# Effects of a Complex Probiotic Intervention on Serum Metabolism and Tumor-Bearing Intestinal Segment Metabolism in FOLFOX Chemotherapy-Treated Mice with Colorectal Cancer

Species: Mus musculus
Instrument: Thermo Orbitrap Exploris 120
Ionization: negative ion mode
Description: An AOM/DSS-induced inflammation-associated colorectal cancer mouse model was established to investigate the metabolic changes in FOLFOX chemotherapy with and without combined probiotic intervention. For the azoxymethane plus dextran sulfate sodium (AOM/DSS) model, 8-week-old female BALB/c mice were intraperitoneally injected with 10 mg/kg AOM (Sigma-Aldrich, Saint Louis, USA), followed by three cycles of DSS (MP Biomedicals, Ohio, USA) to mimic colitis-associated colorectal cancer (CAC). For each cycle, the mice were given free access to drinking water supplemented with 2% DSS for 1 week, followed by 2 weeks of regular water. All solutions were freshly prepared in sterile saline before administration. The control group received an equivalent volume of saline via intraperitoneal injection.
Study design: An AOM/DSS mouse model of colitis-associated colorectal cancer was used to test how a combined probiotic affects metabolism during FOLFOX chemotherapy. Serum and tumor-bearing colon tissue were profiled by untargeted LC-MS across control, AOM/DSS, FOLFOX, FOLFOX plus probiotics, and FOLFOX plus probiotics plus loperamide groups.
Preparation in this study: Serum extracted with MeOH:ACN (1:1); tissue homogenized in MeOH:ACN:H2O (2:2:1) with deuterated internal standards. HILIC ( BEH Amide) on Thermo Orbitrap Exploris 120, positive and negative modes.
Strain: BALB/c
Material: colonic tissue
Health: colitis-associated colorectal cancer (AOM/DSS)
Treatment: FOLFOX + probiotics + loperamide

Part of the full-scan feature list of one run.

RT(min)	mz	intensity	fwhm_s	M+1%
4.01	196.910	1.5e5	3	-
4.02	236.883	1.2e6	3	-
4.02	314.863	9.7e5	3	14
4.02	254.893	8.7e5	3	-
4.02	218.904	8.7e5	4	-
4.02	259.838	7.6e5	3	-
4.02	330.850	6.9e5	3	-
4.02	330.840	6.2e5	4	-
4.02	198.918	4.0e5	3	-
4.02	156.926	3.1e5	5	-
4.02	661.088	2.6e5	3	-
4.02	428.818	2.4e5	3	-
4.02	220.938	2.1e5	4	-
4.02	197.921	1.6e5	3	-
4.02	332.846	1.6e5	3	-
4.02	238.879	1.4e5	4	-
4.03	352.831	1.6e6	4	-
4.03	338.852	4.5e5	4	-
4.03	434.810	2.4e5	3	32
4.03	474.776	2.3e5	4	-
4.03	563.121	2.2e5	4	-
4.03	466.772	1.8e5	3	-
4.03	217.908	1.5e5	4	-
4.04	252.914	1.7e6	5	19
4.04	606.072	1.6e6	3	17
4.04	456.806	1.2e6	4	-
4.04	472.780	1.1e6	4	-
4.04	239.991	6.6e5	3	-
4.04	196.885	5.3e5	4	-
4.04	288.986	4.9e5	3	-
4.04	238.890	4.6e5	5	-
4.04	592.729	3.9e5	4	-
4.04	178.962	3.6e5	3	-
4.04	224.980	3.4e5	2	-
4.04	176.933	3.0e5	5	-
4.04	118.942	2.7e5	3	-
4.04	358.838	2.4e5	4	-
4.04	374.813	2.3e5	4	-
4.04	608.703	1.9e5	4	-
4.04	254.864	1.8e5	5	-
4.04	178.950	1.7e5	6	-
4.05	251.958	1.1e6	2	-
4.05	270.938	1.1e6	5	-
4.05	354.973	8.6e5	6	-
4.05	324.962	6.7e5	3	-
4.05	200.944	5.4e5	3	-
4.05	444.021	3.5e5	3	-
4.05	330.969	3.1e5	2	-
4.05	210.910	2.9e5	3	-
4.05	181.937	2.8e5	3	-
4.05	312.854	2.7e5	3	-
4.05	274.103	2.6e5	4	-
4.05	116.928	2.5e5	27	-
4.05	216.918	2.3e5	3	-
4.05	309.855	2.3e5	3	-
4.05	310.853	2.0e5	3	-
4.05	372.070	2.0e5	3	-
4.05	218.943	1.9e5	3	-
4.05	268.973	1.8e5	4	-
4.05	314.945	1.7e5	3	-
4.05	312.985	1.7e5	20	-
4.05	251.979	1.6e5	3	-
4.05	208.937	1.6e5	3	-
4.05	288.887	1.4e5	2	-
4.05	189.051	1.4e5	3	-
4.06	153.990	1.1e6	4	-
4.06	266.957	8.4e5	3	-
4.06	226.995	8.4e5	4	-
4.06	257.006	6.7e5	13	6
4.06	313.003	5.5e5	20	8
4.06	337.033	5.0e5	3	-
4.06	314.964	3.1e5	3	-
4.06	196.894	2.8e5	3	-
4.06	243.985	2.6e5	3	-
4.06	424.047	2.6e5	3	-
4.06	177.003	2.5e5	12	-
4.06	384.982	1.9e5	5	-
4.06	298.922	1.8e5	3	-
4.06	192.988	1.7e5	5	-
4.06	282.947	1.6e5	3	-
4.06	242.936	1.6e5	4	-
4.08	132.030	1.1e6	14	-
4.08	431.024	8.0e5	3	-
4.08	415.061	7.6e5	3	-
4.08	236.987	4.8e5	15	-
4.08	420.009	3.3e5	5	-
4.08	323.988	2.7e5	3	-
4.08	441.992	1.6e5	3	-
4.09	274.056	1.5e6	3	10
4.09	346.054	1.4e6	5	10
4.09	503.056	5.5e5	3	-
4.09	268.915	5.5e5	3	-
4.09	290.098	2.9e5	3	-
4.09	288.939	2.5e5	5	-
4.09	266.052	2.4e5	3	-
4.09	361.016	1.9e5	5	-
4.09	428.058	1.8e5	5	-
4.09	260.088	1.7e5	6	-
4.09	398.954	1.6e5	3	-
4.09	344.025	1.4e5	4	-
4.10	258.985	1.5e6	5	6
4.10	338.987	1.3e6	3	-
4.10	287.016	1.0e6	5	9
4.10	99.006	3.7e5	25	-
4.10	246.967	3.4e5	5	-
4.10	250.993	3.0e5	5	-
4.10	298.032	2.7e5	3	-
4.10	261.000	2.0e5	5	-
4.10	239.016	1.9e5	16	-
4.10	457.014	1.7e5	4	-
4.10	341.003	1.6e5	4	-
4.10	369.019	1.4e5	5	-
4.10	228.957	1.4e5	5	-
4.11	171.006	7.3e5	5	-
4.11	404.046	6.3e5	5	15
4.11	487.095	4.9e5	3	-
4.11	613.138	3.6e5	3	-
4.11	492.041	2.8e5	4	-
4.11	334.124	2.1e5	5	-
4.11	426.029	1.9e5	5	-
4.11	420.021	1.5e5	4	-
4.11	253.967	1.5e5	4	-
4.11	407.021	1.5e5	5	-
4.12	303.082	1.7e6	3	-
4.12	136.964	1.3e6	3	-
4.12	154.974	9.3e5	3	-
4.12	473.080	6.0e5	3	-
4.12	285.072	5.8e5	3	-
4.12	399.008	4.7e5	5	-
4.12	319.042	4.4e5	5	-
4.12	301.032	3.6e5	5	-
4.12	262.056	3.5e5	3	-
4.12	326.978	2.6e5	8	-
4.12	442.004	1.4e5	3	-
4.13	566.121	6.2e5	3	24
4.13	216.135	2.2e5	4	-
4.13	360.034	1.7e5	3	-
4.13	552.062	1.6e5	4	-
4.14	565.046	5.5e5	4	16
4.14	306.075	4.8e5	23	12
4.14	319.006	4.2e5	10	-
4.14	308.977	2.5e5	4	-
4.14	211.001	2.5e5	8	-
4.14	368.998	2.3e5	7	-
4.14	214.011	2.2e5	5	-
4.14	210.991	1.9e5	3	-
4.14	246.986	1.9e5	6	-
4.14	607.182	1.8e5	3	-
4.14	306.988	1.8e5	8	-
4.14	443.139	1.7e5	3	-
4.16	429.054	1.1e6	3	-
4.16	459.064	1.0e6	3	-
4.16	323.028	9.1e5	6	11
4.16	242.006	7.9e5	3	-
4.16	228.975	7.1e5	6	-
4.16	298.069	6.1e5	4	12
4.16	604.207	5.1e5	3	23
4.16	291.082	3.6e5	4	-
4.16	260.040	3.4e5	3	-
4.16	547.119	3.1e5	4	-
4.16	459.030	2.1e5	6	-
4.16	284.017	2.0e5	4	-
4.16	329.029	1.9e5	4	-
4.16	216.957	1.7e5	6	-
4.16	404.103	1.7e5	3	-
4.16	431.103	1.7e5	4	-
4.16	312.058	1.6e5	3	-
4.16	220.982	1.5e5	10	-
4.17	246.061	1.1e6	3	-
4.17	362.049	9.6e5	5	13
4.17	228.051	5.4e5	3	-
4.17	311.014	4.1e5	9	-
4.17	154.062	4.0e5	23	-
4.17	313.989	1.9e5	9	-
4.17	226.011	1.5e5	8	-
4.17	390.980	1.5e5	18	-
4.18	218.030	5.2e5	3	-
4.18	236.022	3.9e5	3	-
4.18	359.063	3.5e5	3	-
4.18	285.996	2.4e5	3	-
4.18	157.014	1.6e5	3	-
4.18	326.988	1.6e5	10	-
4.18	174.040	1.4e5	6	-
4.19	175.024	9.6e5	3	-
4.19	445.052	8.6e5	3	-
4.19	243.038	2.4e5	6	-
4.19	382.051	2.3e5	7	-
4.19	361.065	1.7e5	5	-
4.19	467.033	1.4e5	2	-
4.20	354.060	1.4e6	3	-
4.20	244.022	7.4e5	6	-
4.20	652.079	4.3e5	3	26
4.20	446.070	3.3e5	3	-
4.20	228.027	2.8e5	8	-
4.20	376.042	2.0e5	3	-
4.20	325.536	1.9e5	3	-
4.20	273.048	1.8e5	6	-
4.20	426.160	1.7e5	3	-
4.20	302.146	1.7e5	6	-
4.20	281.978	1.5e5	22	-
